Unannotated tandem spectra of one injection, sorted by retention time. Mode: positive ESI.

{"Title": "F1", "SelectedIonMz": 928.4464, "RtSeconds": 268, "peaks": [[446.2516, 1784], [486.2687, 4193], [487.2776, 1471], [513.2981, 1706], [600.3475, 1564], [683.3475, 2159], [687.3457, 5086], [692.0472, 1894], [714.8827, 1674], [751.2017, 1471], [782.4185, 4116], [783.4253, 3037], [800.4186, 3129], [830.7072, 1816], [841.3882, 1534], [862.9152, 1627], [878.9812, 1581], [918.5549, 1518], [924.0161, 9999], [924.4751, 1564], [925.4866, 1612], [928.4465, 6605]]}

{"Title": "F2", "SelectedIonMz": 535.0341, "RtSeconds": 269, "peaks": [[120.0820, 468], [144.0849, 301], [188.0728, 2140], [260.9781, 530], [278.9853, 618], [293.9582, 1797], [294.9601, 305], [301.9790, 1756], [302.9874, 9999], [303.9907, 1233], [304.9880, 794], [311.9689, 721], [313.9772, 341], [319.9899, 654], [320.9953, 524], [329.9584, 309], [346.9820, 394], [347.9692, 1019], [348.9781, 4506], [349.9780, 825], [350.9744, 442], [535.0363, 1261]]}

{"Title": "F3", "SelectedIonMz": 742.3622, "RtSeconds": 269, "peaks": [[120.0845, 1852], [191.0441, 1198], [246.0902, 1242], [258.1033, 1198], [362.2034, 1329], [426.6914, 1231], [439.2646, 1340], [447.2001, 1089], [524.7625, 1089], [551.2510, 1198], [584.3077, 1242], [650.3238, 1547], [665.1948, 1231], [686.2585, 1874], [690.3629, 1732], [709.8683, 1155], [723.1389, 1416], [729.3733, 1089], [730.7463, 1263], [739.3619, 1982], [740.3877, 1884], [742.3578, 9999]]}

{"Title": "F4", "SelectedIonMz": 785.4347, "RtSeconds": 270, "peaks": [[166.0833, 2093], [186.1223, 8774], [214.1200, 7431], [279.1682, 8832], [313.1871, 6713], [392.2550, 1958], [426.2704, 2646], [440.2087, 1932], [554.3260, 3933], [589.3096, 4611], [589.8130, 2374], [590.3036, 2239], [596.3378, 2851], [645.8513, 5141], [646.3561, 3054], [670.8615, 1770], [688.3875, 1830], [689.3978, 1804], [702.3931, 5395], [702.8911, 5107], [703.3859, 1999], [785.4329, 9999]]}

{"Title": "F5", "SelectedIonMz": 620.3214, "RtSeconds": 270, "peaks": [[120.0790, 5292], [171.1450, 2761], [187.0901, 2267], [207.1153, 7201], [235.1019, 9999], [236.1121, 3581], [273.1548, 2114], [293.1837, 2932], [302.1507, 5961], [303.1551, 2646], [334.1766, 4628], [342.2000, 3047], [417.2454, 6742], [433.2292, 2209], [455.2949, 2646], [536.2745, 2152], [541.8416, 2419], [564.3075, 4685], [581.3199, 2438], [591.5547, 3029], [607.7906, 2152], [620.3204, 7123]]}

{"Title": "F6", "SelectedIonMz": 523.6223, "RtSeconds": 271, "peaks": [[120.0782, 2403], [186.1174, 1172], [200.1357, 1172], [207.1194, 915], [215.1285, 1129], [217.1357, 4250], [219.1458, 1445], [245.1298, 933], [247.1492, 933], [257.1270, 967], [259.1080, 1317], [263.1374, 9999], [264.1414, 3300], [279.1639, 2121], [338.1114, 950], [349.1727, 1095], [359.7020, 1027], [393.4647, 1086], [410.1098, 1009], [414.2396, 1018], [424.5063, 1283], [434.2260, 1112]]}

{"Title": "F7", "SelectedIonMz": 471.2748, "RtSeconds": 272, "peaks": [[120.0780, 9999], [129.0992, 2553], [166.0847, 4448], [183.1496, 1534], [213.0877, 1071], [223.1890, 1097], [226.1337, 1097], [229.1532, 8114], [230.1581, 1148], [245.1834, 1165], [285.1500, 1465], [311.1762, 1251], [313.1486, 1963], [314.1425, 1328], [346.1490, 1765], [353.2282, 1328], [381.2098, 1294], [413.2617, 1131], [417.2607, 1217], [418.2614, 1662], [442.2256, 1473], [459.2298, 2074]]}

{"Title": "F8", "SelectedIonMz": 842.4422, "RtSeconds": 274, "peaks": [[166.0858, 767], [171.0621, 725], [276.1296, 2754], [279.1684, 1898], [389.2168, 708], [390.2180, 743], [392.2483, 749], [397.2366, 661], [470.2880, 861], [503.2809, 731], [504.2920, 649], [529.8058, 637], [671.3318, 643], [703.3480, 1327], [703.8613, 808], [746.4274, 714], [759.9014, 1828], [760.4047, 1398], [769.9122, 631], [781.8687, 684], [835.4464, 696], [842.4417, 9999]]}

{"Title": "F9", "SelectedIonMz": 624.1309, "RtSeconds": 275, "peaks": [[86.0976, 501], [120.0827, 795], [159.0898, 561], [187.1430, 2031], [215.1328, 620], [229.1555, 727], [233.1862, 480], [247.1072, 569], [284.1942, 586], [302.1667, 459], [342.2053, 765], [343.1964, 450], [486.8086, 540], [492.5890, 459], [560.2957, 523], [578.8071, 586], [585.2473, 472], [611.8684, 523], [615.3345, 467], [618.7034, 480], [622.0311, 9999], [622.1682, 459]]}

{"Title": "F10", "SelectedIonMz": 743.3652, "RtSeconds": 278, "peaks": [[104.0529, 1313], [201.0715, 882], [229.0645, 612], [246.0913, 1428], [315.1121, 1488], [325.1981, 555], [331.1422, 571], [333.1238, 2012], [435.1646, 619], [442.2527, 654], [448.2187, 695], [452.1935, 593], [462.1793, 831], [480.1920, 762], [564.3136, 2071], [579.2628, 625], [677.3187, 568], [722.9306, 619], [723.2070, 561], [734.3564, 726], [734.8522, 698], [743.3635, 9999]]}

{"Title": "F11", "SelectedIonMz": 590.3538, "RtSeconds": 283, "peaks": [[86.0967, 2301], [120.0778, 1344], [185.1654, 1359], [200.1360, 3859], [201.1238, 3818], [202.1205, 1490], [212.1017, 4213], [228.1341, 2176], [229.1159, 8837], [229.1447, 1662], [314.2059, 1822], [325.1830, 4436], [341.2191, 5590], [342.2013, 9999], [343.2084, 2544], [425.2395, 2307], [440.2814, 1822], [441.2705, 4248], [442.2659, 6747], [443.2605, 2009], [494.2498, 1192], [509.2690, 1662]]}

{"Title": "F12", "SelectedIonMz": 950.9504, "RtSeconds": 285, "peaks": [[313.1573, 866], [395.7164, 1045], [434.1854, 847], [614.3583, 951], [620.8411, 988], [676.3283, 932], [725.8320, 1149], [738.6548, 866], [815.7863, 904], [824.7175, 1460], [838.0506, 988], [882.3436, 1177], [885.1011, 847], [889.4169, 913], [898.9553, 1393], [922.0233, 1111], [922.1429, 1129], [928.2249, 810], [946.3618, 932], [948.1685, 1017], [949.1372, 1478], [950.9449, 9999]]}

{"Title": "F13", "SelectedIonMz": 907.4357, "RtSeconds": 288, "peaks": [[86.1144, 731], [157.0979, 835], [244.1303, 803], [246.0887, 2030], [272.0959, 843], [312.1427, 706], [352.1115, 923], [407.1379, 770], [425.2764, 1396], [672.5231, 803], [725.5676, 1172], [745.3805, 778], [769.3691, 899], [789.2322, 706], [809.2718, 778], [862.7913, 971], [863.4203, 851], [892.4462, 1220], [898.4244, 867], [898.9361, 762], [905.4632, 738], [907.4337, 9999]]}

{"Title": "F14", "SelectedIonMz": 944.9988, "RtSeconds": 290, "peaks": [[156.0740, 5137], [274.1011, 6262], [340.1902, 3775], [345.2089, 3578], [368.1538, 3501], [521.2760, 4707], [560.2872, 3812], [613.2814, 4084], [654.3228, 3384], [694.2529, 3463], [695.2521, 3541], [734.1361, 3346], [734.8424, 4009], [763.3831, 4009], [871.2764, 3578], [871.6348, 3812], [885.3942, 4552], [896.3217, 4009], [920.4788, 4239], [940.7202, 4397], [940.9889, 3892], [945.0002, 9999]]}

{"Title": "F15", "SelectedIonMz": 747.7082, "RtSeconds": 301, "peaks": [[104.0501, 4824], [202.0776, 1774], [229.0618, 1437], [246.0893, 5764], [315.1129, 1671], [316.0921, 1684], [333.1216, 3800], [334.1157, 1302], [436.1732, 1191], [462.1829, 1308], [463.1862, 1476], [480.1917, 1146], [562.2220, 1353], [609.4748, 1075], [660.3517, 1561], [660.8607, 1211], [703.3689, 1969], [733.8616, 1321], [741.6992, 2351], [742.0430, 1561], [742.3811, 1657], [747.7078, 9999]]}

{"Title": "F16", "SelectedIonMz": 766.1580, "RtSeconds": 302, "peaks": [[129.1020, 937], [159.1072, 780], [223.0980, 835], [260.1436, 953], [297.1951, 812], [394.2358, 993], [486.2671, 1300], [534.7899, 812], [542.8850, 780], [577.5004, 937], [594.3329, 772], [663.7043, 1576], [675.1668, 922], [689.6124, 890], [701.2618, 820], [729.8848, 859], [731.8873, 1293], [736.1561, 1639], [736.6613, 851], [740.8808, 937], [760.3536, 1001], [766.1545, 9999]]}

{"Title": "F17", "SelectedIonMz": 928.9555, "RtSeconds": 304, "peaks": [[189.1642, 1612], [214.0905, 1818], [373.1942, 2170], [374.1733, 1484], [504.2487, 1675], [622.7382, 1516], [649.3074, 1532], [683.2187, 1372], [735.3553, 1644], [738.3548, 1723], [749.7983, 1404], [757.3386, 2090], [772.8883, 1404], [821.0709, 1739], [861.3864, 2393], [862.6307, 1755], [863.4224, 2026], [867.1163, 1644], [908.4604, 1883], [909.8466, 1675], [926.4791, 2456], [928.9479, 9999]]}

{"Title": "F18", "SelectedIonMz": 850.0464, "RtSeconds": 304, "peaks": [[129.0978, 948], [132.0756, 795], [274.1142, 749], [280.1559, 696], [300.1846, 1612], [390.1933, 734], [464.7033, 856], [512.1576, 711], [563.1932, 734], [572.2005, 803], [594.6588, 734], [605.3483, 795], [647.7043, 711], [656.7514, 711], [672.5781, 711], [744.1273, 787], [760.7744, 917], [782.7014, 726], [807.9967, 9999], [809.0107, 803], [840.0876, 742], [847.9583, 803]]}

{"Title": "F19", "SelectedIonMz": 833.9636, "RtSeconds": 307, "peaks": [[322.1421, 3042], [450.2438, 3112], [451.2458, 1188], [470.2829, 710], [520.2184, 1079], [558.2931, 854], [563.3169, 3598], [662.3855, 1304], [704.9035, 717], [738.3548, 746], [746.9073, 1680], [747.4089, 1383], [775.4623, 1788], [775.9387, 753], [779.3950, 948], [782.9478, 984], [786.8909, 811], [810.2493, 1079], [825.9689, 746], [826.4592, 941], [831.7886, 854], [833.9600, 9999]]}

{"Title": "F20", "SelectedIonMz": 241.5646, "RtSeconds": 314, "peaks": [[86.0045, 421], [101.0016, 604], [114.0344, 757], [116.0611, 503], [120.0433, 624], [125.1667, 417], [127.0433, 449], [131.0751, 640], [132.0798, 604], [137.1102, 425], [142.0332, 2727], [142.0667, 2658], [154.0305, 417], [161.0708, 1311], [164.0240, 519], [168.0561, 1708], [173.0713, 948], [178.0247, 410], [190.0309, 9999], [191.0318, 1427], [192.0260, 433], [212.0923, 558]]}

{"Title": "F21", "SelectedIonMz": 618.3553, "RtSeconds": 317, "peaks": [[86.0958, 9999], [101.0752, 3940], [185.1653, 3852], [209.0432, 4719], [212.1017, 7358], [213.1702, 3852], [231.1039, 4804], [231.1682, 7616], [247.0809, 3982], [251.1098, 4719], [262.1333, 4458], [296.8740, 4243], [306.1381, 4416], [341.2207, 3982], [391.1658, 4199], [402.9674, 4069], [406.1812, 6752], [426.2024, 4284], [509.7947, 4719], [519.2188, 6664], [577.3184, 4155], [612.7746, 5322]]}

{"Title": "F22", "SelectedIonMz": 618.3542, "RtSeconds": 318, "peaks": [[137.0817, 5756], [143.0825, 5639], [175.0398, 6513], [187.0731, 8485], [213.1572, 9999], [231.1876, 5873], [315.0276, 6103], [341.1540, 5463], [353.1221, 5580], [364.7262, 5292], [418.1805, 5698], [446.7240, 5292], [485.2914, 6103], [487.2105, 7616], [521.2872, 6396], [526.0297, 5815], [542.7871, 5756], [543.2765, 5463], [550.2786, 6337], [592.8549, 5932], [612.2943, 5405], [614.3210, 7035]]}

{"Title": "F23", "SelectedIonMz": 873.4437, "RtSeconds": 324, "peaks": [[175.0874, 779], [203.0810, 884], [260.1081, 2069], [345.1928, 1640], [347.1908, 643], [373.1898, 1575], [382.1962, 805], [497.2209, 599], [594.3500, 840], [618.4022, 748], [630.3328, 822], [660.3499, 638], [678.2854, 648], [687.3743, 722], [777.9142, 1514], [778.4243, 1448], [786.9167, 831], [804.7446, 787], [831.9271, 809], [832.9266, 604], [871.4381, 6825], [871.7701, 9999]]}

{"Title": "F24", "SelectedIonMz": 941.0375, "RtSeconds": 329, "peaks": [[143.1152, 4699], [189.1251, 4316], [315.1218, 4096], [356.2123, 3989], [418.4221, 4970], [484.2715, 6557], [523.2086, 4970], [620.5159, 3933], [644.4106, 5407], [737.2484, 4589], [748.9001, 4643], [824.3772, 9999], [827.3420, 4426], [853.3813, 5190], [863.4542, 4806], [868.5882, 4370], [876.4874, 3989], [877.9056, 6337], [922.3008, 5300], [923.4894, 4370], [926.2173, 4096], [936.8032, 4370]]}

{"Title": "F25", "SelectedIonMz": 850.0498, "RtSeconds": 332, "peaks": [[143.0789, 799], [186.0870, 809], [189.0660, 835], [202.0802, 845], [215.1414, 925], [234.1172, 809], [314.1433, 826], [388.1479, 889], [407.1746, 853], [420.7906, 916], [633.3475, 1078], [637.8286, 782], [645.3753, 988], [669.9462, 790], [741.8472, 1015], [749.2020, 818], [788.4119, 790], [807.9990, 9999], [808.9879, 1186], [822.4351, 862], [847.5098, 862], [848.1148, 1015]]}

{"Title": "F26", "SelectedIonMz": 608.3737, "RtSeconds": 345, "peaks": [[110.0701, 9999], [179.0951, 1177], [209.0983, 1670], [213.0146, 873], [218.0538, 1025], [224.1164, 881], [227.1164, 1648], [265.1131, 1192], [293.1280, 858], [306.1069, 1222], [307.1042, 1063], [324.1306, 1033], [327.1406, 820], [341.1568, 1306], [363.1414, 926], [474.3194, 1093], [491.3265, 987], [586.9871, 843], [591.3452, 850], [591.3752, 820], [592.3452, 889], [608.3765, 2915]]}

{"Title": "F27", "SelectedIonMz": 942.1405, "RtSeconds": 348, "peaks": [[120.0674, 8285], [136.0814, 7670], [249.0634, 5956], [253.1120, 8285], [342.1422, 8559], [353.2517, 8012], [407.8676, 8149], [453.2341, 6987], [533.2928, 5478], [590.7944, 7807], [606.8191, 5478], [635.8663, 9042], [640.6279, 5751], [775.4008, 6230], [838.1202, 8217], [849.9579, 6576], [859.1088, 5546], [887.9049, 5273], [888.4060, 9999], [912.4603, 7192], [914.9257, 6782], [938.4261, 5956]]}

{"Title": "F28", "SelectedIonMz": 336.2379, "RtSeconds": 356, "peaks": [[95.0864, 612], [101.1176, 401], [107.0841, 409], [129.1017, 9999], [130.1044, 1059], [186.1248, 2949], [193.1981, 447], [196.1070, 451], [211.2233, 426], [219.1297, 873], [224.1763, 405], [225.1526, 426], [235.1927, 435], [241.1590, 502], [243.1448, 1067], [243.9239, 418], [270.1802, 413], [280.1821, 447], [281.1963, 776], [282.1881, 641], [299.2148, 418], [327.2048, 603]]}

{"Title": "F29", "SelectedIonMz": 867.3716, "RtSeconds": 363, "peaks": [[164.9155, 727], [183.1686, 554], [229.1131, 584], [229.1561, 554], [267.2710, 715], [393.1307, 721], [437.1928, 2307], [438.1948, 698], [447.1768, 668], [453.1680, 9999], [453.2240, 596], [454.1681, 3398], [455.1452, 561], [485.2393, 638], [501.3668, 561], [502.8202, 638], [605.5456, 549], [606.5486, 734], [650.8351, 561], [814.4388, 632], [838.2622, 674], [865.1434, 626]]}

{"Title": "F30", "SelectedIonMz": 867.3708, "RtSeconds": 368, "peaks": [[165.0974, 111], [217.0812, 106], [259.1019, 137], [274.9524, 110], [347.1424, 137], [437.1862, 316], [449.2751, 148], [453.1666, 9999], [454.1699, 2790], [454.2691, 178], [454.3251, 118], [455.1692, 1189], [456.1547, 165], [457.8434, 110], [506.7707, 144], [577.0135, 126], [603.3328, 106], [603.5168, 130], [605.5447, 196], [659.3504, 118], [664.2867, 138], [811.8735, 201]]}

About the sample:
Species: Homo sapiens
Mass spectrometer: maXis
This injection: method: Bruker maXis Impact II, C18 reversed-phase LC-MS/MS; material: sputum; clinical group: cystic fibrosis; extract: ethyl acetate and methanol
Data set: Longitudinal CF Sputum Samples
